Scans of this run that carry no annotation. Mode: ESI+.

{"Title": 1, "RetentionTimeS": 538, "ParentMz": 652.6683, "mz_values": [634.6391,265.2719,264.2683,616.6298,266.2753,633.6368,283.2829,632.6284,253.2730,282.2800,604.6276,252.2701,284.2842], "intensity_values": [100,25,19,10,9,7,5,3,3,2,2,2,2]}

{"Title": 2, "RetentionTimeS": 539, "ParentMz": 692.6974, "mz_values": [692.6983,657.5802,675.5682,393.3395,339.2894,59.0624,675.6526,184.0747,342.9564,577.5184,59.0724,338.2174], "intensity_values": [100,52,39,38,23,22,6,5,4,3,3,2]}

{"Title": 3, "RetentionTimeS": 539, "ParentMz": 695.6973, "mz_values": [580.5371,632.6326,264.2683,650.6440,614.6187,635.5054,282.2803,660.5920,252.2669,695.7040,396.3553,579.5399,368.3890,579.4379,88.1145,339.2866,678.5722,254.2543], "intensity_values": [100,71,24,21,8,6,5,4,4,4,2,2,2,2,2,2,2,1]}

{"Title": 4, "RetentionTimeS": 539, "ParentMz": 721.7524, "mz_values": [703.5654,580.5355,88.1138,721.7603,634.6450,341.2141,397.2714,323.2053,425.2706,619.4907,704.5417,647.4885,313.1446,719.2595,370.3487,307.3037,658.6112,640.6403], "intensity_values": [100,50,46,44,40,30,22,20,18,17,14,11,9,8,8,8,8,7]}

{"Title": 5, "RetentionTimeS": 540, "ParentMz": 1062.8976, "mz_values": [672.6234,1062.8934,413.2655,1045.8422,310.3107,637.5618,311.3127,308.2989,282.2811], "intensity_values": [100,56,12,11,3,2,2,2,1]}

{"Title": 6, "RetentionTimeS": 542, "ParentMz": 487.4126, "mz_values": [427.3565,445.3633,487.4145,165.0906,203.1049,339.0446,97.0801,189.0932,88.1139,151.0749,191.1104,427.0097,177.0904,179.0702,149.0237], "intensity_values": [100,88,66,49,42,41,15,11,9,8,6,6,6,4,2]}

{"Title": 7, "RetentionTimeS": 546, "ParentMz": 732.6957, "mz_values": [646.6478,664.6595,184.0733,278.2820,88.1135,628.6372,715.5674,715.5895,674.6378,674.6836,185.0768,646.6202,120.9924,369.3455,435.3940,664.6249,715.4627,672.5767], "intensity_values": [100,60,49,27,26,25,16,16,13,12,8,7,7,6,6,6,4,4]}

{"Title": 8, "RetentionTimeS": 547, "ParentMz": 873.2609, "mz_values": [873.2488,184.0736,855.7155,599.4621,785.5778,613.4702,784.5896,575.4991,812.6206,59.0639,855.7537,561.5008,786.5853,786.6110,88.1154], "intensity_values": [100,52,45,33,21,18,17,12,12,11,10,10,6,3,2]}

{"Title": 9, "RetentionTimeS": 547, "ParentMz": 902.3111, "mz_values": [184.0729,88.1155,721.7107,868.6895,814.6012,814.7120,776.6127], "intensity_values": [100,50,46,33,32,16,16]}

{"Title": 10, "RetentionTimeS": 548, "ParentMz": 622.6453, "mz_values": [622.6431,604.6383,268.2986,354.3730,282.3157,286.3064,340.3569,620.6974,566.4737,548.5900,300.3208,604.5826], "intensity_values": [100,28,19,9,4,2,2,1,1,1,1,1]}

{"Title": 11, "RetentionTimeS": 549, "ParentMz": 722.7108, "mz_values": [722.7081,369.3504,59.0632,705.5023,704.6907,521.4578,646.6411,425.3648,465.4004,463.3873,522.5245,423.3499,533.4608,607.5742,687.6263,435.3427,671.5695,451.3763], "intensity_values": [100,27,13,7,6,4,4,4,4,4,4,3,3,3,2,2,2,2]}

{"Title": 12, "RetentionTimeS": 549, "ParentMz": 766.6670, "mz_values": [766.6668,88.1134,581.5483,679.5590,184.0722,749.4928,619.5122,102.1264,616.4774,751.6036,282.2807,163.1462,339.2930,535.4790], "intensity_values": [100,18,15,14,12,8,7,6,5,4,3,2,1,1]}

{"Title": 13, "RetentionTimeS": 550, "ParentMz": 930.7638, "mz_values": [930.7738,913.7501,629.4797,633.4951,603.5295,575.5049,871.6674,631.4923,577.5205,633.5217,621.4733,621.5086,913.6852,895.7404,871.6353,870.5647,538.3912,865.5468], "intensity_values": [100,26,25,23,19,18,14,14,13,11,11,10,9,9,9,9,7,7]}

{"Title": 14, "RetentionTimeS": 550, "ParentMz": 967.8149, "mz_values": [967.8058,184.0718,880.7037,932.7527,685.5566,429.3751,429.3549,197.0782,949.8309,929.6656,907.5287,880.6683,862.6787,88.1130,909.7485,907.4811,907.6469,862.6468], "intensity_values": [100,15,5,3,2,2,1,1,1,1,1,1,1,1,1,1,1,1]}

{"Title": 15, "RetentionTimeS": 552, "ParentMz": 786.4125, "mz_values": [786.4119,184.0733,489.3889,783.8810,491.4044,599.4992,597.4970,784.0351,698.6586,207.9999], "intensity_values": [100,16,2,2,1,1,1,1,1,1]}

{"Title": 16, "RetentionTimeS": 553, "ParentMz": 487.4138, "mz_values": [427.3594,487.4109,445.3635,339.0435,165.0927,191.1052,357.0595,217.1206,97.0753,203.1021,151.0769,401.0433,88.1133,151.0680,179.0707,111.1145], "intensity_values": [100,95,53,34,33,26,25,16,13,13,11,11,10,6,4,3]}

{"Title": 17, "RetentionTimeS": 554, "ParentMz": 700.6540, "mz_values": [700.6515,370.3536,371.3579,369.3499,602.5168,580.5370,682.5901,367.3330,649.5787,698.4190,649.5574,147.1179,665.5762,162.1350,659.5343,287.2698,649.6050,176.1488], "intensity_values": [100,14,9,7,5,3,2,2,1,1,1,1,1,1,1,1,1,1]}

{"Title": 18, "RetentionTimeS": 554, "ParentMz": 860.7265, "mz_values": [860.7300,843.6997,397.3835,184.0729,759.5589,615.5036,575.5048,587.4600,561.4528,800.4263,589.4764,547.4648,843.7397,563.4769,549.4844,773.5777,587.4915,515.4323], "intensity_values": [100,23,14,12,11,10,8,7,7,7,6,6,5,5,5,4,4,4]}

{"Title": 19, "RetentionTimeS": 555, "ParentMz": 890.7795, "mz_values": [855.7414,890.7716,599.5040,573.4849,575.4998,577.5123,601.5169,603.5314,873.7458,837.7437,592.4962,261.2188,593.5128,591.4914,872.7246,872.7601,339.2959,602.5134], "intensity_values": [100,77,26,20,15,13,12,8,7,5,5,5,4,3,3,2,2,2]}

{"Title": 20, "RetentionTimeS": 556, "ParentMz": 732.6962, "mz_values": [732.6946,88.1133,184.0736,672.5934,369.3470,431.3553,697.6218,371.3565,671.5954,715.6036,697.5676,303.2443,697.5955,147.1143,123.1160,436.6634,393.3446,370.3468], "intensity_values": [100,15,14,8,6,5,3,3,3,2,2,2,1,1,1,1,1,1]}

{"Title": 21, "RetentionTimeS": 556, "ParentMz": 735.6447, "mz_values": [735.6437,370.3559,184.0695,367.2273,552.5050,462.3686,369.3554,282.2726,718.4436,552.5195,328.0811,717.6097,391.2789,675.5532,662.3820,610.2655,219.1721,369.3737], "intensity_values": [100,17,12,10,8,8,7,5,4,4,4,3,3,3,3,3,2,2]}

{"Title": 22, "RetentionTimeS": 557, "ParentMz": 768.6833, "mz_values": [768.6819,184.0747,627.5564,88.1139,735.6265,310.3089,750.6049,579.5276,681.5529,565.5120,59.0628,102.1287,250.2522,537.4799], "intensity_values": [100,34,20,15,15,12,10,9,7,6,5,5,4,4]}

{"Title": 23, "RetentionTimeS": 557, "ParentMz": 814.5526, "mz_values": [814.5534,184.0711,796.5519,780.5452,797.6349,755.4677,745.4818,745.5014,763.5078,745.5261,166.0607], "intensity_values": [100,49,33,32,10,9,6,6,2,2,2]}

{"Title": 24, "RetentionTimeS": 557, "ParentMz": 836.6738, "mz_values": [563.4681,819.7143,776.6415,549.4860,184.0726,597.4852,515.4006,591.4853,716.4438,523.4648,625.5233,819.6556,777.6232,577.5096,203.1838,537.4638,777.5700,599.4965], "intensity_values": [100,83,69,60,49,48,43,37,34,33,30,29,29,25,19,19,19,19]}

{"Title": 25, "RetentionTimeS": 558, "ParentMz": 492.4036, "mz_values": [102.1279,492.4025,475.3004,363.1711,307.1217,419.2395,60.0820,251.0393,325.2174,307.0923,363.9791], "intensity_values": [100,18,11,10,6,6,3,3,3,2,1]}

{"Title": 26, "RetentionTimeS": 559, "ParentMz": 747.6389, "mz_values": [747.6443,59.0619,730.6818,711.6223,670.5735,687.5663,102.1260,337.2811,184.0771,123.1320,59.0696], "intensity_values": [100,9,7,7,6,5,5,5,4,3,2]}

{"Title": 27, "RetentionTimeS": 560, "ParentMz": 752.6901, "mz_values": [752.6899,88.1131,361.2709,429.3759,634.5411,717.5662,88.0759,370.3531,369.3516,558.9611,559.1746,74.0967,492.4117,89.1153,386.3458], "intensity_values": [100,34,3,2,2,1,1,1,1,1,1,1,1,1,1]}

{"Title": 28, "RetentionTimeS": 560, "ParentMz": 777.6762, "mz_values": [777.6660,759.5509,59.0611,446.1126,759.5956,355.0745,371.1031,88.1134,504.4065,504.0982,372.1092,430.0790,363.2592,717.4622,461.3856,184.0704,356.0714,717.4811], "intensity_values": [100,9,7,6,5,4,4,3,3,3,3,2,2,2,2,2,1,1]}

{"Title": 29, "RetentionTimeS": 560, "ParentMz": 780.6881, "mz_values": [780.6827,745.6201,102.1276,721.4730,597.4860,184.0733,549.4869,633.5267,577.4653,575.5042,763.6357,778.1822,493.3422,577.5360,257.1164,491.3427,475.3375,88.1154], "intensity_values": [100,25,17,16,11,8,8,6,6,6,6,6,6,5,4,4,4,4]}

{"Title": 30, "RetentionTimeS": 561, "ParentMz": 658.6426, "mz_values": [658.6403,369.3478,643.5173,161.1279,641.5765,623.4235,593.3766,370.3633,287.2646,641.4157,149.1256,135.1180], "intensity_values": [100,40,3,2,2,2,2,1,1,1,1,1]}

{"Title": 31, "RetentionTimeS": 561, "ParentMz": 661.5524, "mz_values": [369.3507,292.2989,264.2672,293.2383,151.1472,145.1064], "intensity_values": [100,32,29,14,13,7]}

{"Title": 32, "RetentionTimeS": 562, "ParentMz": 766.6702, "mz_values": [766.6673,88.1136,749.5110,102.1295,184.0746,619.4725,619.5076,749.5899,581.5479,580.5319,661.5537,547.3772,749.4566,369.3495,749.3986,625.5167,579.5297,103.1365], "intensity_values": [100,18,15,8,8,6,6,6,4,4,3,3,2,2,1,1,1,1]}

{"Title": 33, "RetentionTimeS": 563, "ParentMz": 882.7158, "mz_values": [882.7187,573.4819,571.4662,865.6862,599.5051,575.5022,551.5002,625.5124,865.6641,623.4823,865.7149,611.4703,601.5123,597.4762,585.4548,591.4872,822.5153,609.4600], "intensity_values": [100,51,25,10,10,9,6,5,5,4,4,3,3,3,3,3,2,2]}

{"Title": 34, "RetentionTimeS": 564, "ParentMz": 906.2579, "mz_values": [906.2568,429.0876,355.0686,341.0173,281.0500,221.0824,503.1052,295.1031,415.0378,889.2226,299.0598,359.0271,489.0497,369.1216,225.0442,207.0307,266.9973,651.1407], "intensity_values": [100,19,14,5,4,3,2,2,2,1,1,1,1,1,1,1,1,1]}

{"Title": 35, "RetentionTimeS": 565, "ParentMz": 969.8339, "mz_values": [969.8303,184.0725,685.5515,713.5892,951.8135,892.7144,331.2643,909.5804,887.6909,432.3484,934.7892,909.7118,431.3455,966.6617,966.7495,952.7148,337.2686,909.5145], "intensity_values": [100,14,3,3,1,1,1,1,1,1,1,1,1,1,1,1,1,1]}

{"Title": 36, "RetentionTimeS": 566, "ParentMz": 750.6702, "mz_values": [750.6711,88.1132,453.3906,561.4813,491.4068,479.4111,451.3734,507.4431,575.5100,477.3938,493.4289,533.4555,505.4243,547.4642,519.4421,748.2801,535.4680,465.3901], "intensity_values": [100,20,5,3,3,2,2,2,2,1,1,1,1,1,1,1,1,1]}

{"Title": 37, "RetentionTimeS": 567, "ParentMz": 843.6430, "mz_values": [843.6483,825.5739,184.0744,825.7077,685.5381,809.5836,828.6903,576.3986,746.6327,541.4215], "intensity_values": [100,9,5,5,4,3,3,2,2,1]}

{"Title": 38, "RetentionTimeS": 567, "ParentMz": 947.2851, "mz_values": [947.2832,929.6858,102.1259,88.1135,59.0634], "intensity_values": [100,11,6,6,5]}

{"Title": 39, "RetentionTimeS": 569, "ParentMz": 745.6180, "mz_values": [745.6109,604.5310,724.6765,686.5512,377.2232,184.0736,59.0644,621.5219], "intensity_values": [100,7,3,3,3,3,3,1]}

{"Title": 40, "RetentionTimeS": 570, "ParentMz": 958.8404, "mz_values": [958.8358,647.4968,941.7169,649.5166,88.1128,613.4814,898.5544,605.5509,907.7933,775.5490,671.4879,643.4653,577.5386,431.3716,955.6781,881.5422,430.3732,637.5040], "intensity_values": [100,21,14,12,7,6,3,3,3,2,2,2,2,2,1,1,1,1]}

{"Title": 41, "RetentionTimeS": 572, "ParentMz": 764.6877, "mz_values": [493.4217,547.4719,521.4545,579.5313,465.3951,102.1281,519.4402,575.5086,467.4053,491.4015,603.5316,762.2438,507.4397,762.0895,747.6412,183.1710,623.4991,479.4201], "intensity_values": [100,90,62,61,58,48,46,28,20,9,8,7,6,6,6,6,5,4]}

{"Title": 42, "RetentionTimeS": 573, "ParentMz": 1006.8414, "mz_values": [1006.8365,88.1131,946.6654,944.5405,845.7045,962.5632,953.8302,907.5236,845.6490,971.8266,429.3738,421.3055,944.4494,511.3655,275.2375,893.5052,841.6973], "intensity_values": [100,7,6,3,3,3,3,3,2,2,2,2,2,1,1,1,1]}

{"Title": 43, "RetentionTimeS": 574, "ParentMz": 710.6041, "mz_values": [633.5192,577.4666,341.2020,575.4467,675.6334,311.1665,407.2402,341.2238,163.1070,521.3928,109.1005,219.1677], "intensity_values": [100,26,10,9,8,7,3,2,2,1,1,1]}

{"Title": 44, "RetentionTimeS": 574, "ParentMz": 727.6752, "mz_values": [727.6816,88.1141,454.3977,510.4519,481.4147,482.4452,467.4042,482.4162,496.4360,453.3898,439.3580,509.4596,495.4397,468.4117,89.1181,538.4839,697.4151,537.4758], "intensity_values": [100,17,12,10,10,6,6,5,5,4,4,4,4,3,3,3,2,2]}

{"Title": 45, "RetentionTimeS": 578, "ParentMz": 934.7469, "mz_values": [934.7385,623.5027,625.5187,917.7300,917.6981,613.4786,898.7616,661.4891,899.7303,874.5634,599.5032,881.5539,898.7391,339.2864,647.5047,621.4719,770.6169,916.7472], "intensity_values": [100,34,10,7,5,3,3,3,3,3,3,3,2,2,2,2,1,1]}

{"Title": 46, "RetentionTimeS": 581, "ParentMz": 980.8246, "mz_values": [963.7247,655.4892,291.2310,347.2574,429.0842,281.0519,355.0689,503.1041], "intensity_values": [100,12,8,2,1,1,1,1]}

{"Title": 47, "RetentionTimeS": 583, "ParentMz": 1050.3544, "mz_values": [184.0732,1050.3486,793.6642,88.1136,767.6356,184.1095,124.9939], "intensity_values": [100,88,24,18,14,6,4]}

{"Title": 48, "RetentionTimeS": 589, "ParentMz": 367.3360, "mz_values": [367.3404,280.0966,279.0891,199.1456,173.1311,147.1162,89.1189,215.1765,88.1233,159.1149,133.1062,57.0723,69.0699,105.0683], "intensity_values": [100,62,34,12,11,10,10,6,6,5,5,3,3,2]}

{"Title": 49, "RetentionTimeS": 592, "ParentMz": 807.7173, "mz_values": [807.7097,521.4550,575.5053,184.0734,547.4724,519.4457,59.0624,495.4367,493.4286,790.6667,550.4914,549.4861,509.4483,603.5158,561.4689,605.5469,577.5068,748.4894], "intensity_values": [100,17,13,12,12,11,9,9,7,6,4,4,3,3,3,2,2,2]}

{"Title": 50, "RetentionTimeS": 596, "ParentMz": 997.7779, "mz_values": [997.7880,429.3724,488.4216,824.6778,428.3628,937.6869,823.6745,445.3684,221.0845,980.7253,295.1032,369.1203,487.4128,223.0813,195.0366,980.7740,371.1145,962.6920], "intensity_values": [100,65,18,12,11,10,9,8,8,7,6,6,6,4,4,4,4,4]}

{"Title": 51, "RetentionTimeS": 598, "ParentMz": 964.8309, "mz_values": [964.8214,88.1134,653.5513,947.7814,651.5314,841.6953,102.1281,575.5028,601.5198,961.7272,468.2430,947.8931,603.5353,829.7177,431.3531,665.5276,599.4928,573.4809], "intensity_values": [100,17,12,5,4,2,2,2,2,2,1,1,1,1,1,1,1,1]}

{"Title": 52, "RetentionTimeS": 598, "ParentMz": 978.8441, "mz_values": [978.8373,102.1291,943.7881,891.7188,961.8355,961.7568,891.7880,850.6625,844.7249,934.7212,890.7275,819.7402,430.3871,913.5166,889.7177,431.3579,60.0820,88.1150], "intensity_values": [100,18,5,4,2,2,1,1,1,1,1,1,1,1,1,1,1,1]}

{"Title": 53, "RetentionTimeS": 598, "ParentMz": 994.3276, "mz_values": [994.3273,221.0857,295.1023,369.1211,281.0475,88.1137,239.0989,207.0382,888.8066,830.7058,369.1365,355.0699,341.0185,299.0549,281.0576], "intensity_values": [100,14,13,12,6,4,3,3,2,2,2,2,2,1,1]}

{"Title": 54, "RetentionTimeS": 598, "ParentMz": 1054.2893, "mz_values": [1054.2905,355.0692,184.0723,503.1049,429.0874,1037.2639,281.0496,221.0835,341.0183,185.0757,295.1019,415.0417,770.6753,577.1163,369.1276,299.0615,359.0347,400.9893], "intensity_values": [100,13,7,7,7,4,4,3,2,2,2,1,1,1,1,1,1,1]}

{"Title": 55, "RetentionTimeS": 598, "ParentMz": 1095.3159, "mz_values": [1029.8463,999.7881,547.4713,59.0669], "intensity_values": [100,44,32,5]}

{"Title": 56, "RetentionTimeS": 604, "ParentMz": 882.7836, "mz_values": [561.4859,865.7083,585.4850,623.5017,864.8148,197.0807,597.4865,587.5013,563.5023,611.5018,198.0839,599.5012,549.4852,573.4854,583.4713,287.2365,589.5162,847.7059], "intensity_values": [100,85,33,28,27,25,19,17,14,12,11,11,10,9,9,8,8,7]}

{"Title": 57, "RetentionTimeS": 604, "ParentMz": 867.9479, "mz_values": [579.5231,580.5151,580.5344,577.5119,597.4711,88.1151,850.7369,89.1175,578.5364,576.5115,780.5294,552.4977,116.1436,578.5092,184.0687], "intensity_values": [100,67,57,51,45,43,24,21,20,18,17,14,13,11,6]}

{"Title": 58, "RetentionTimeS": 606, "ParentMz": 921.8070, "mz_values": [576.5051,575.5021,904.7429,624.5040,600.5044,648.5042,602.5189,623.4986,622.4879,574.4881,599.5002,601.5163,650.5205,573.4832,647.5000,626.5185,621.4870,311.2367], "intensity_values": [100,65,54,39,32,30,27,21,20,19,18,16,13,12,12,12,8,6]}

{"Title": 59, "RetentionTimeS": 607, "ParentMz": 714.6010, "mz_values": [369.3526,714.6036,367.3381,385.3486,161.1354,147.1152,259.2449,273.2601,257.2267,175.1460,229.1949,217.1930,159.1185,135.1156,123.1173,215.1801,149.1401,189.1690], "intensity_values": [100,34,13,12,6,4,3,3,2,2,2,2,2,2,2,1,1,1]}

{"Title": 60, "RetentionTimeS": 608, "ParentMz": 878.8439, "mz_values": [102.1290,577.5049,861.7075,575.5038,184.0708,605.4541,875.9513,549.4988,577.5271,605.5537,549.4755,60.0844,861.6508,843.7362,603.5240,622.5057,88.1138,598.6049], "intensity_values": [100,9,9,6,5,5,3,3,2,2,2,2,2,2,2,2,2,2]}

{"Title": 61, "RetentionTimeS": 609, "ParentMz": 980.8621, "mz_values": [980.8570,102.1288,963.7264,291.2296,445.3641,655.4791,655.5070,963.8360,430.3767,429.3768,430.3989,907.7156,920.6605,977.6915,347.2621,355.0793], "intensity_values": [100,38,30,2,2,2,2,1,1,1,1,1,1,1,1,1]}

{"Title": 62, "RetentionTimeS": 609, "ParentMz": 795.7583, "mz_values": [522.4587,550.4910,496.4440,578.5211,521.4554,495.4399,524.4742,549.4866,523.4697,577.5157,552.5047,494.4273,551.5039,606.5499,778.6931,493.4248,793.1987,239.2373], "intensity_values": [100,69,67,57,52,47,37,32,22,22,13,5,5,4,3,3,2,2]}

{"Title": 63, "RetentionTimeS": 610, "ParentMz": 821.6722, "mz_values": [548.4755,576.5060,524.4745,522.4589,547.4714,523.4712,575.5023,550.4903,521.4558,549.4866,578.5208,604.5358,577.5193,603.5321,804.7125,263.2368,819.0998,211.2052], "intensity_values": [100,91,75,62,61,52,47,46,42,28,17,16,10,8,7,3,3,2]}

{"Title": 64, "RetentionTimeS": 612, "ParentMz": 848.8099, "mz_values": [551.4929,550.4897,575.4944,549.4812,577.5081,574.4902,576.5048,603.5243,548.4739,602.5201,831.7322,573.4860,547.4705,601.5158,813.7209,846.0311,263.2365,264.2400], "intensity_values": [100,99,95,83,75,71,66,58,54,44,33,23,20,13,6,5,4,3]}

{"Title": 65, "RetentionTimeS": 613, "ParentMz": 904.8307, "mz_values": [904.8253,102.1282,88.1135,603.5334,887.7092,577.5211,602.5296,591.5349,605.5473,575.5158,901.9278,74.0968,575.4940,622.5974,589.5169,579.5407,648.6317,617.5707], "intensity_values": [100,26,10,8,4,3,2,2,1,1,1,1,1,1,1,1,1,1]}

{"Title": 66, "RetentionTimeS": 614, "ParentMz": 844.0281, "mz_values": [549.4937,563.4954,544.5330,509.4654,572.5790,546.5414,535.4590,826.8065,546.5784,509.4506,535.4728,826.7711,756.5538,509.4866], "intensity_values": [100,55,46,33,31,31,30,28,23,22,15,9,9,7]}

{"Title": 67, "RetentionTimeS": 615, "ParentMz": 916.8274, "mz_values": [916.8197,605.5461,88.1135,603.5338,899.7650,601.5158,575.4991,599.4994,573.4865,577.5161,855.7410,617.5131,615.4880,263.2381,629.5560,339.2906,577.0715,337.2776], "intensity_values": [100,33,26,16,7,7,7,5,4,3,2,2,1,1,1,1,1,1]}

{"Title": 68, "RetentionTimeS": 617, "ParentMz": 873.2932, "mz_values": [575.4998,599.5004,573.4855,855.7405,577.5161,601.5159,837.7306,263.2363,261.2208,313.2738,576.5051,603.5323,337.2728,600.5068,869.9592,339.2888,245.2252,239.2361], "intensity_values": [100,88,38,31,28,22,5,4,3,3,3,2,2,2,2,2,1,1]}

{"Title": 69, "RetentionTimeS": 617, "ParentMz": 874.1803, "mz_values": [576.5031,600.5042,575.5007,856.7432,599.5013,574.4894,578.5198,602.5197,573.4858,577.5168,601.5173,838.7326,263.2368,261.2209,870.9609,313.2735,604.5367,264.2398], "intensity_values": [100,94,67,56,50,48,37,29,26,20,12,9,5,4,3,3,3,2]}

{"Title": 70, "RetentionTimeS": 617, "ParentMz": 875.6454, "mz_values": [577.5073,576.5020,601.5074,578.5151,602.5137,575.4971,600.5029,858.7518,574.4915,579.5229,599.5045,603.5220,857.7474,580.5252,604.5350,573.4863,840.7397,263.2342], "intensity_values": [100,90,74,71,57,57,53,42,22,21,18,16,14,12,10,9,5,5]}

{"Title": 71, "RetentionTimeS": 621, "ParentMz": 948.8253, "mz_values": [603.5325,649.5176,601.5171,931.7703,651.5317,627.5323,647.5027,339.2883,311.2370,625.5175,675.5300,293.2257,313.2535,945.7351,265.2522,913.7654,599.5002,623.4963], "intensity_values": [100,47,44,27,13,10,6,6,5,5,4,3,3,3,2,2,2,2]}

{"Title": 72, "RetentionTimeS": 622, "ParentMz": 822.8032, "mz_values": [549.4841,523.4690,577.5156,551.5009,521.4529,805.7206,605.5470,820.1026,239.2367,265.2517,211.2047,547.7267,313.2732], "intensity_values": [100,86,75,33,5,4,3,3,2,2,2,1,1]}

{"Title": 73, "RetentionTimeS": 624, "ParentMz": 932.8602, "mz_values": [932.8553,102.1284,60.0829,929.8324], "intensity_values": [100,67,1,1]}

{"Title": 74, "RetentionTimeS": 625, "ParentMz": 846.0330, "mz_values": [758.5689,184.0754,546.5593,369.3473,828.8380,551.5115,265.2807,828.8145,758.5283,828.6639], "intensity_values": [100,17,16,15,14,10,7,6,6,3]}

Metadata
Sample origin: Homo sapiens
Material: plasma
Time: visit 3
Clinical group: metabolic syndrome
Data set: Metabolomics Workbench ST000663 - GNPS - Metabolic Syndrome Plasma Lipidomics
